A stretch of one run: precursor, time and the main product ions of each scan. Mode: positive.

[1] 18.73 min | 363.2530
"m/z","RelativeIntensity"
"148.9861","1000"
"251.0280","692"
"307.1700","534"
"57.0321","510"
"345.2690","188"
"123.0690","136"
"81.0851","136"
"95.0390","114"
"202.1431","113"
"317.1170","100"

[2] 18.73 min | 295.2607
"m/z","RelativeIntensity"
"225.0060","1000"
"72.9830","228"
"91.0971","215"
"227.0480","178"
"56.9671","134"
"95.0461","36"
"221.1010","35"
"137.0470","32"
"239.1181","30"
"109.1120","30"

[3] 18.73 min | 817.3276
"m/z","RelativeIntensity"
"86.0151","1000"
"184.0480","208"
"130.0530","200"
"81.0520","104"
"261.0830","95"
"112.0040","89"
"278.1911","86"
"539.3920","84"
"135.1700","70"
"585.9310","70"

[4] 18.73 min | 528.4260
"m/z","RelativeIntensity"
"184.0480","1000"
"104.0851","721"
"493.3971","487"
"102.1360","433"
"510.4380","229"
"339.4070","218"
"229.1080","160"
"88.0301","143"
"475.4310","90"
"472.2580","72"

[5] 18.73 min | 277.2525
"m/z","RelativeIntensity"
"235.1370","1000"
"56.9411","837"
"221.1380","733"
"95.0551","367"
"109.0920","345"
"161.1160","335"
"259.1490","330"
"175.1410","321"
"81.0790","309"
"157.0571","303"

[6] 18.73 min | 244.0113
"m/z","RelativeIntensity"
"54.9200","1000"
"160.0070","358"
"72.9730","276"
"216.0010","219"
"187.9730","158"
"226.1120","152"
"112.0301","141"
"84.9440","98"
"56.9320","96"
"129.9440","93"

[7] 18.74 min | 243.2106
"m/z","RelativeIntensity"
"102.1401","1000"
"187.1611","801"
"56.9771","758"
"113.0460","758"
"81.0210","747"
"95.0890","742"
"109.1280","704"
"159.1500","646"
"146.9890","627"
"225.1240","578"

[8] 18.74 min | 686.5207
"m/z","RelativeIntensity"
"571.5601","1000"
"381.2791","434"
"327.2271","408"
"361.0300","224"
"358.9980","221"
"549.3920","177"
"109.1331","139"
"354.9751","138"
"184.1050","133"
"239.2430","117"

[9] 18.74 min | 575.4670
"m/z","RelativeIntensity"
"557.4840","1000"
"516.3571","816"
"104.1131","557"
"183.9850","397"
"123.0750","218"
"539.4760","184"
"461.2180","175"
"529.3361","142"
"389.2740","140"
"95.1120","137"

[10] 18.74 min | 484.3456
"m/z","RelativeIntensity"
"369.3321","1000"
"428.2700","801"
"80.9580","564"
"285.2591","438"
"123.0010","407"
"202.0750","387"
"340.2810","365"
"413.0250","303"
"216.0930","291"
"184.0190","270"

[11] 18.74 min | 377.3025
"m/z","RelativeIntensity"
"335.2130","1000"
"321.1511","858"
"265.0461","700"
"56.9280","282"
"109.0240","254"
"123.0940","253"
"149.0051","227"
"95.0471","217"
"71.0040","177"
"135.1430","170"

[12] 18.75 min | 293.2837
"m/z","RelativeIntensity"
"123.0001","1000"
"101.0820","471"
"56.9621","247"
"149.0380","230"
"197.1060","218"
"69.0360","208"
"83.0230","181"
"237.1210","163"
"71.0070","156"
"96.9280","153"

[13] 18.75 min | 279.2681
"m/z","RelativeIntensity"
"148.9850","1000"
"279.2690","352"
"56.9611","152"
"95.1021","70"
"81.0320","58"
"66.9900","45"
"83.0210","44"
"68.9591","43"
"181.1070","41"
"109.0411","35"

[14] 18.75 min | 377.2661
"m/z","RelativeIntensity"
"265.0070","1000"
"321.1060","859"
"335.2590","790"
"56.9580","604"
"71.0001","442"
"95.0620","400"
"109.1370","379"
"97.1041","378"
"80.9680","370"
"123.1370","335"

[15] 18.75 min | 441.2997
"m/z","RelativeIntensity"
"385.2040","1000"
"299.1690","388"
"56.9320","371"
"99.0081","309"
"329.1291","269"
"355.2430","191"
"311.2120","163"
"283.1020","162"
"339.2570","158"
"159.0081","157"

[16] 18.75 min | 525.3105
"m/z","RelativeIntensity"
"184.0710","1000"
"104.0680","705"
"275.0970","518"
"185.0320","264"
"507.3961","204"
"481.3660","191"
"229.1310","173"
"105.1131","172"
"86.1070","45"
"342.3911","36"

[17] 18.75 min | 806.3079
"m/z","RelativeIntensity"
"184.0461","1000"
"623.5710","176"
"747.3801","170"
"267.2050","161"
"81.0370","78"
"266.1950","72"
"284.2180","71"
"95.0080","69"
"788.2321","67"
"111.1110","62"

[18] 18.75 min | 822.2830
"m/z","RelativeIntensity"
"568.0430","1000"
"184.0380","549"
"94.9800","86"
"639.4420","79"
"81.0731","70"
"290.2870","61"
"107.0451","52"
"763.5630","51"
"305.2081","47"
"109.1420","39"

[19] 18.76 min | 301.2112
"m/z","RelativeIntensity"
"99.0830","1000"
"102.0400","339"
"213.1560","130"
"285.1631","124"
"54.9661","119"
"202.1461","119"
"57.0020","107"
"141.0931","98"
"162.0090","90"
"81.0441","80"

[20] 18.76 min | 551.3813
"m/z","RelativeIntensity"
"184.0140","1000"
"104.0760","958"
"493.3590","338"
"534.4661","237"
"239.0110","175"
"241.0201","101"
"221.0260","94"
"238.0730","89"
"371.0830","84"
"86.0710","83"

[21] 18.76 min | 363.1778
"m/z","RelativeIntensity"
"251.0230","1000"
"307.0900","655"
"148.9290","649"
"56.9781","171"
"123.1590","125"
"345.2010","92"
"81.0560","90"
"202.1171","71"
"109.1160","54"
"95.0300","54"

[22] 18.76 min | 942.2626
"m/z","RelativeIntensity"
"882.6690","1000"
"853.9581","674"
"854.3640","565"
"373.2361","544"
"479.7060","395"
"898.4660","319"
"80.9991","286"
"712.0491","281"
"548.0480","268"
"704.6921","265"

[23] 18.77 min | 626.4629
"m/z","RelativeIntensity"
"368.3380","1000"
"123.1600","139"
"311.3411","101"
"394.3881","35"
"328.3290","30"
"102.1180","26"
"81.0370","21"

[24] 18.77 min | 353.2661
"m/z","RelativeIntensity"
"241.0660","1000"
"297.1750","745"
"57.0280","704"
"335.2010","244"
"279.1381","230"
"83.0650","185"
"69.0500","169"
"97.1270","151"
"95.0230","144"
"123.1080","144"

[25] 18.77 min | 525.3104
"m/z","RelativeIntensity"
"184.0760","1000"
"104.1050","933"
"185.0740","459"
"508.4250","439"
"186.0310","342"
"102.1421","243"
"276.1560","178"
"275.0790","135"
"89.0220","107"
"482.3300","102"

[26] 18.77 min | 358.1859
"m/z","RelativeIntensity"
"99.0630","1000"
"100.0510","484"
"341.2151","452"
"56.9561","394"
"81.0510","377"
"303.0730","254"
"70.9871","237"
"83.1060","173"
"85.0290","161"
"97.0611","148"

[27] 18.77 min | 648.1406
"m/z","RelativeIntensity"
"109.1050","1000"
"170.0490","545"
"66.9941","347"
"188.1301","177"
"144.0990","119"
"152.1400","103"
"184.0251","84"
"127.1410","81"
"83.0230","49"
"123.9010","31"

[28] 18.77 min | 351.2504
"m/z","RelativeIntensity"
"295.1730","1000"
"57.0031","560"
"333.2150","443"
"101.0560","427"
"81.0800","418"
"275.1201","322"
"123.0850","306"
"83.0720","291"
"95.0741","285"
"113.0441","267"

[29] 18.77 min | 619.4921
"m/z","RelativeIntensity"
"184.1370","1000"
"340.2090","285"
"339.4030","266"
"185.0870","101"
"602.5540","74"
"308.0090","73"
"104.1150","59"
"496.9450","52"
"469.8381","51"
"412.7340","51"

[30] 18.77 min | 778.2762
"m/z","RelativeIntensity"
"95.0981","1000"
"184.0910","735"
"490.0900","545"
"82.9731","446"
"81.0170","439"
"109.0020","365"
"96.1180","336"
"97.0930","315"
"194.1120","289"
"491.1880","235"

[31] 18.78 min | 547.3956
"m/z","RelativeIntensity"
"198.0851","1000"
"488.2700","813"
"104.1021","540"
"151.1190","539"
"184.0341","343"
"150.0670","282"
"529.4921","278"
"111.9641","270"
"123.0810","239"
"167.0760","231"

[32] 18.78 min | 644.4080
"m/z","RelativeIntensity"
"447.3270","1000"
"391.2540","800"
"339.3550","773"
"503.4000","662"
"347.1870","478"
"403.2790","259"
"142.0670","202"
"291.0990","128"
"549.6041","125"
"626.4540","122"

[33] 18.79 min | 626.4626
"m/z","RelativeIntensity"
"369.3880","1000"
"368.3970","503"
"123.1480","138"
"312.3430","86"
"311.2800","78"
"124.1011","49"
"395.4110","40"
"102.0790","35"
"81.0981","23"
"329.3710","21"

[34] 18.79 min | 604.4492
"m/z","RelativeIntensity"
"184.1120","1000"
"441.3750","822"
"102.1230","738"
"74.0161","483"
"89.0991","466"
"133.0710","422"
"104.0971","377"
"305.2510","329"
"185.1120","318"
"586.5590","272"

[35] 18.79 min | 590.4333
"m/z","RelativeIntensity"
"88.1040","1000"
"184.0721","884"
"449.2640","565"
"104.0951","513"
"572.4111","492"
"88.9690","412"
"291.2980","339"
"573.4850","267"
"447.3080","199"
"176.9991","175"

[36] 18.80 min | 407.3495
"m/z","RelativeIntensity"
"351.2140","1000"
"295.1920","663"
"56.9720","316"
"97.1060","243"
"239.1350","179"
"69.0421","167"
"111.1011","134"
"95.1051","86"
"81.0520","79"
"109.1141","78"

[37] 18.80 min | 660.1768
"m/z","RelativeIntensity"
"490.0240","1000"
"83.0820","321"
"533.9921","304"
"182.1651","277"
"156.1290","222"
"184.0210","190"
"97.1110","146"
"493.9740","132"
"536.0060","117"
"618.0060","108"

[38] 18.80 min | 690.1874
"m/z","RelativeIntensity"
"184.0381","1000"
"95.1081","616"
"212.1340","501"
"194.1221","346"
"109.0730","200"
"81.0270","166"
"592.4520","84"
"82.9901","83"
"66.9990","81"
"230.1230","78"

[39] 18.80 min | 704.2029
"m/z","RelativeIntensity"
"184.0641","1000"
"358.0030","300"
"355.0201","204"
"185.0890","180"
"356.1850","147"
"361.0110","127"
"357.1390","123"
"428.9810","99"
"223.0301","98"
"73.0461","97"

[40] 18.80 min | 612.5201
"m/z","RelativeIntensity"
"315.1910","1000"
"333.1770","955"
"332.1740","521"
"351.1590","384"
"559.4241","317"
"314.1281","242"
"313.1700","237"
"357.1260","233"
"184.0900","195"
"541.4681","192"

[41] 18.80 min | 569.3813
"m/z","RelativeIntensity"
"313.2080","1000"
"331.1471","800"
"173.0080","437"
"189.0421","353"
"349.1090","341"
"184.0830","270"
"158.8551","220"
"187.0350","200"
"104.1091","195"
"185.0050","182"

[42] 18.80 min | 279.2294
"m/z","RelativeIntensity"
"56.9411","1000"
"95.0691","848"
"69.0760","754"
"81.0581","727"
"83.0590","620"
"97.0810","569"
"109.1111","566"
"266.9051","453"
"71.0880","445"
"85.0620","361"

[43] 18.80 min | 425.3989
"m/z","RelativeIntensity"
"369.2670","1000"
"97.1050","680"
"313.1300","581"
"56.9811","516"
"111.0601","516"
"83.0070","467"
"69.0090","443"
"257.1440","361"
"71.0571","328"
"85.0361","298"

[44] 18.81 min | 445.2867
"m/z","RelativeIntensity"
"391.2320","1000"
"233.1581","571"
"335.1851","505"
"189.0930","500"
"56.9610","216"
"390.2210","139"
"347.2070","128"
"279.1520","119"
"429.3640","89"
"291.1610","88"

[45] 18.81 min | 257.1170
"m/z","RelativeIntensity"
"56.9891","1000"
"201.0750","219"

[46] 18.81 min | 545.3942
"m/z","RelativeIntensity"
"184.0511","1000"
"104.1311","722"
"545.3960","426"
"527.3721","152"
"86.1090","56"
"184.9751","48"
"486.2130","42"
"105.0321","36"
"258.0640","20"

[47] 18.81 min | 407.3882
"m/z","RelativeIntensity"
"351.2461","1000"
"295.2120","717"
"57.0080","307"
"239.1400","199"
"69.0731","60"
"83.0920","59"
"111.1460","38"
"71.0640","37"
"95.0770","33"
"267.1461","30"

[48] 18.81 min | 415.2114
"m/z","RelativeIntensity"
"119.0611","1000"
"120.1090","600"
"184.1080","52"
"398.4030","38"
"216.0490","30"
"360.1310","27"
"345.8481","26"
"132.9581","23"
"111.1000","23"
"134.0460","22"

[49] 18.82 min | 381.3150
"m/z","RelativeIntensity"
"325.2640","1000"
"381.3110","542"
"269.1690","328"
"56.9930","198"
"95.1031","192"
"213.1091","141"
"69.0670","135"
"83.0800","132"
"81.0561","128"
"109.1301","109"

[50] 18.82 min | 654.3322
"m/z","RelativeIntensity"
"581.3140","1000"
"637.3431","618"
"525.2410","245"
"184.0210","58"
"393.0910","36"

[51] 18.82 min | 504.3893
"m/z","RelativeIntensity"
"392.2520","1000"
"448.2491","831"
"348.1841","691"
"469.3930","518"
"347.2080","306"
"341.3670","287"
"391.3090","279"
"404.2711","248"
"442.3080","219"
"292.1690","175"

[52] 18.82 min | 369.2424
"m/z","RelativeIntensity"
"313.1250","1000"
"57.0271","762"
"257.1111","646"
"149.0231","268"
"299.0520","203"
"147.1131","179"
"161.1720","164"
"167.0690","161"
"109.1391","135"
"201.0831","130"

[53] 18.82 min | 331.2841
"m/z","RelativeIntensity"
"56.9481","1000"
"313.2550","662"
"95.0800","585"
"109.1311","474"
"81.0560","468"
"85.0810","465"
"99.0340","431"
"83.0630","323"
"68.9940","286"
"97.0851","274"

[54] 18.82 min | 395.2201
"m/z","RelativeIntensity"
"331.1910","1000"
"313.1530","873"
"339.2950","706"
"172.9921","510"
"377.2660","427"
"349.1511","365"
"158.9370","300"
"189.0570","284"
"56.9561","279"
"69.0691","257"

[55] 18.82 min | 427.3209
"m/z","RelativeIntensity"
"203.1461","1000"
"185.1660","280"
"121.1630","133"
"57.0511","113"
"297.1610","53"
"353.2810","53"
"149.0240","34"
"241.0790","27"
"157.1060","26"
"167.1261","25"

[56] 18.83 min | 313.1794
"m/z","RelativeIntensity"
"56.9701","1000"
"258.0480","472"
"58.0131","275"
"91.0181","126"
"257.0890","124"
"202.0721","78"
"92.0431","72"
"149.0390","61"
"225.1021","54"
"54.9511","49"

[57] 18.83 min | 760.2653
"m/z","RelativeIntensity"
"283.3021","1000"
"282.2760","614"
"184.1221","573"
"85.0780","166"
"95.0611","116"
"239.2601","113"
"185.0750","89"
"222.2450","86"
"83.0290","85"
"109.0730","81"

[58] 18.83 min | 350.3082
"m/z","RelativeIntensity"
"294.0950","1000"
"170.9750","885"
"123.1260","752"
"81.0290","618"
"161.1300","613"
"133.0760","583"
"97.1020","579"
"333.1900","505"
"332.0960","487"
"56.9890","483"

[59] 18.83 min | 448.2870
"m/z","RelativeIntensity"
"392.2280","1000"
"336.1400","587"
"391.2191","585"
"199.1940","449"
"234.1790","443"
"189.0901","391"
"171.1131","319"
"233.1870","294"
"190.0600","269"
"56.9581","236"

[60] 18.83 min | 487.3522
"m/z","RelativeIntensity"
"347.3040","1000"
"346.3850","129"
"376.1971","113"
"62.0620","83"
"73.9881","75"
"432.1870","74"
"316.3590","67"
"453.3560","64"
"470.2940","58"
"471.2450","54"

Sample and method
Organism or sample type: Homo sapiens
Acquired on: Orbitrap Eclipse
Run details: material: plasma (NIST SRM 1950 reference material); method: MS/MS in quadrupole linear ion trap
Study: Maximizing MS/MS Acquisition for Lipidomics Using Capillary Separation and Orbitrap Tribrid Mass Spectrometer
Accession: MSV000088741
